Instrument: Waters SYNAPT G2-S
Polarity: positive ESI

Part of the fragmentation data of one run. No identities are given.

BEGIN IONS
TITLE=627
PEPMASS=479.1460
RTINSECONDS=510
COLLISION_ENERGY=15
147.9945 508
150.0313 472
170.0042 589
227.7797 399
241.2485 408
249.3007 399
371.1573 508
393.0013 481
399.3054 417
440.1784 544
447.1957 562
473.8742 544
474.9262 426
479.1413 999
END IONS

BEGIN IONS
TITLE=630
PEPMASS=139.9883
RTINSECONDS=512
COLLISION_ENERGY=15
105.2516 999
END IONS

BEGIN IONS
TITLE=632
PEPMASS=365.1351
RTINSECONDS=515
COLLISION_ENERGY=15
109.9020 127
140.9654 212
152.0192 109
177.0271 124
201.8083 279
233.2435 112
247.8060 140
269.7538 212
286.9879 106
305.7329 170
324.7662 124
327.7955 109
344.9929 179
365.1342 999
END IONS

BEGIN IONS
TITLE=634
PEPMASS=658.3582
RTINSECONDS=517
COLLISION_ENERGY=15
284.7953 350
317.1748 623
322.0524 428
326.8488 506
374.1609 350
375.8416 402
387.2073 454
410.8322 506
413.1119 519
416.7130 999
550.0953 376
629.8224 493
638.6555 480
658.3620 397
END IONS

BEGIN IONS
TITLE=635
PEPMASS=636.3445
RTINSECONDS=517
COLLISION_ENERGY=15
203.0639 318
307.8599 307
490.5638 209
494.4737 220
508.3126 406
511.2366 362
516.7184 274
569.5812 329
569.6605 560
578.1039 406
599.6405 560
621.9311 241
634.0273 373
636.3409 999
END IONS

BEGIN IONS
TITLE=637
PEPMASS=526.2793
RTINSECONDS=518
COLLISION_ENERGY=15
116.0838 105
135.1791 91
179.0674 91
220.8356 159
237.1825 81
246.1642 76
298.7841 123
383.4113 86
405.8802 95
432.9289 96
450.1908 105
478.1940 147
505.2440 123
526.2813 999
END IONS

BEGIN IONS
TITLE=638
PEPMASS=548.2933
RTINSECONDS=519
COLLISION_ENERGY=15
179.1484 379
189.0667 544
272.1552 392
300.6916 645
335.2168 341
371.3043 594
375.1932 354
403.1913 999
456.5237 405
487.1013 607
497.0672 417
509.5334 341
529.8915 379
548.2916 948
END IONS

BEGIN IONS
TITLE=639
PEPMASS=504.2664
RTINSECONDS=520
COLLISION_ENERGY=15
113.0081 72
153.0161 100
210.0535 97
236.0354 69
272.1633 72
287.1458 78
301.1633 72
311.3399 238
365.1400 113
401.7975 75
401.8055 91
419.2145 129
490.2864 129
504.2693 999
END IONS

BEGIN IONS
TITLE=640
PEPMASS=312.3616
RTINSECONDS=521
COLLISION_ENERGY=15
107.0734 144
119.0851 194
124.9913 150
133.0758 187
133.0985 232
138.1279 100
145.0795 125
155.0624 132
156.0856 94
165.0676 157
185.1334 150
191.0793 119
286.2496 125
312.3627 999
END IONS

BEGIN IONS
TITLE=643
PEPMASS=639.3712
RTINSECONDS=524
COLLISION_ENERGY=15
307.8561 124
377.8763 120
412.7551 230
417.7270 124
443.1242 153
462.3242 182
521.6245 215
581.3406 191
594.9491 215
595.3513 129
596.0082 163
610.7012 301
615.3401 148
639.3655 999
END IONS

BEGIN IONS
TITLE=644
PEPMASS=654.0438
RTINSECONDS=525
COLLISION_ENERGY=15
156.0443 491
190.0476 557
239.0671 508
352.1613 622
367.1683 426
384.9086 426
408.2052 999
522.8318 426
544.3619 491
551.9810 508
603.3262 573
607.7589 541
610.1270 475
636.3646 524
END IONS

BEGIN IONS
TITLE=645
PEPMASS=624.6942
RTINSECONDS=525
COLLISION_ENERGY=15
158.8954 347
158.9653 191
171.0621 155
184.8889 155
226.9439 132
321.2502 155
373.9410 138
406.9246 335
446.6967 191
557.6440 299
581.3408 622
581.8231 251
596.0281 155
624.6902 999
END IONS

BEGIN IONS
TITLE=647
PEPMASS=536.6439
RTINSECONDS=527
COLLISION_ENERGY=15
157.8970 83
172.2241 72
224.0136 59
314.7592 58
324.8412 57
372.2570 60
383.4164 57
441.2306 63
455.9048 87
479.2418 58
508.7243 59
518.5424 82
521.3591 109
536.6429 999
END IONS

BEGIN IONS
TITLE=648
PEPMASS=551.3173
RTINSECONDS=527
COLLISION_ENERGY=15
119.0006 72
203.0920 93
239.2348 75
274.1642 75
300.1537 93
321.2588 81
327.1100 75
336.1206 104
343.3180 98
385.0981 130
464.4477 119
494.1967 75
527.2982 116
551.3165 999
END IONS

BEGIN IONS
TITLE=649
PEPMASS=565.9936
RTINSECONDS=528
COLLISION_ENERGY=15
168.8947 201
230.0239 123
253.1467 65
288.1087 194
302.8082 78
378.8352 130
392.2501 75
426.9655 85
438.4986 65
463.2497 106
479.9912 72
497.4867 95
505.3537 106
565.9948 999
END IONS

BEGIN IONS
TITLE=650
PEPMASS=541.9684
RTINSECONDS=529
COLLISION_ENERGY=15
144.9292 509
188.9554 436
202.8605 890
322.0350 999
350.7390 618
386.1817 509
407.1781 559
407.1846 624
436.1945 581
440.3130 490
521.9633 636
522.2923 436
522.6412 763
524.4922 509
END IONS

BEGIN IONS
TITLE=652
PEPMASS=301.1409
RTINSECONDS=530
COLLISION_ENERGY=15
100.0536 543
117.8423 683
127.8665 631
142.9106 911
143.0654 789
149.1889 561
158.8308 614
163.0721 683
172.1006 876
238.0918 543
242.0119 999
254.8691 719
263.2054 579
269.0425 824
END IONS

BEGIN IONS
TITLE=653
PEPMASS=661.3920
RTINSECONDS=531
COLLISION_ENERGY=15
388.3518 15
396.2358 16
405.7032 16
419.2215 17
455.7115 17
485.7583 24
491.9471 16
523.2687 13
593.9886 18
602.3943 13
612.7616 14
652.4796 14
655.6009 37
661.3918 999
END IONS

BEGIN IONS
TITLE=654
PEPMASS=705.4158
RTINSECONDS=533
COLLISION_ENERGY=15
216.8363 91
279.0930 46
378.8640 57
386.9423 67
460.2625 48
520.7054 46
542.7772 48
577.1843 54
595.3444 52
629.7976 57
637.9078 50
649.8340 105
664.1410 71
705.4189 999
END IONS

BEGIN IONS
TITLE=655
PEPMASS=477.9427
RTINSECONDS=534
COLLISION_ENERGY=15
141.9288 500
162.0009 379
190.9616 379
227.0847 517
232.0771 551
255.1026 413
261.1349 999
261.1617 327
273.1317 293
305.0329 344
355.1616 500
373.2403 293
436.1841 379
461.4955 465
END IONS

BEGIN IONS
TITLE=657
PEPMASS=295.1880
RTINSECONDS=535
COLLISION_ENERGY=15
107.9423 419
108.8864 557
111.0710 428
120.8962 380
150.9717 361
160.1508 999
160.8429 314
170.0749 323
197.7661 609
198.8444 409
205.1815 352
206.9696 342
255.2804 657
265.9330 361
END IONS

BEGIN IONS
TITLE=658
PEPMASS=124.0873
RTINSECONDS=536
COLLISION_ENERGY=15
110.6347 575
124.0867 999
END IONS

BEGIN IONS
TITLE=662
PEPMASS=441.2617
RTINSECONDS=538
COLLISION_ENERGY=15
119.0788 119
124.1085 148
150.9621 125
190.0728 122
209.1530 177
211.2317 206
225.1641 154
249.7407 209
263.0082 116
383.1802 116
396.3013 133
438.9386 156
441.2552 240
441.2650 999
END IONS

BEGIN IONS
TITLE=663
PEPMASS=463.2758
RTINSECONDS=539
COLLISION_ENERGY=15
143.0885 347
219.0508 433
225.1183 361
227.1263 332
246.8076 462
278.8266 448
287.1277 491
326.2335 332
330.0027 549
364.3413 448
378.1964 563
455.3904 636
463.2727 999
463.2822 374
END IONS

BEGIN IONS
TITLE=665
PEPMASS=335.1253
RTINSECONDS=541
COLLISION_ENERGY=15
112.9907 608
118.8766 652
151.1500 825
160.0527 860
179.0107 999
231.1259 825
248.9898 652
END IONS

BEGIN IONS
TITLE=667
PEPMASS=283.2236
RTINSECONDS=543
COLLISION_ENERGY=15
104.0723 479
113.1006 533
134.0980 999
148.8636 626
161.9027 573
163.8744 479
170.8603 759
175.0391 599
230.1466 573
230.9856 493
234.1565 546
238.1594 546
252.9144 812
283.2278 538
END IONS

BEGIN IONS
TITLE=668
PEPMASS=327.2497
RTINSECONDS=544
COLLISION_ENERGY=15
157.0994 136
189.1843 202
230.0884 197
244.8904 177
268.3010 116
268.8168 197
275.1058 192
282.2749 409
284.0028 131
290.0925 192
306.1779 197
306.7031 126
321.0982 126
327.2484 999
END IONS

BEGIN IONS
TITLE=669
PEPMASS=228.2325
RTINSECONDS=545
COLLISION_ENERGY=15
119.0605 306
147.0844 714
148.0854 448
154.0659 338
158.0945 999
166.0665 367
174.1276 714
188.0901 347
188.1265 387
188.1332 550
212.0882 550
228.2293 938
END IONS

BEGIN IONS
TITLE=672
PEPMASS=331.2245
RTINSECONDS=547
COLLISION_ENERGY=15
116.0744 224
119.1090 214
141.9679 198
149.0136 192
164.8596 246
213.0394 203
232.8332 310
245.2154 224
258.1080 214
281.1750 230
289.7203 203
319.1226 208
328.0359 192
331.2261 999
END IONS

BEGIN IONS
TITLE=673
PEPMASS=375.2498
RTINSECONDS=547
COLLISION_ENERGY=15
116.8787 79
163.1142 82
176.0640 62
267.3029 67
292.2080 111
301.7608 94
304.2531 111
304.2928 103
310.0842 82
329.0814 67
332.0766 73
334.2359 138
375.2446 385
375.2529 999
END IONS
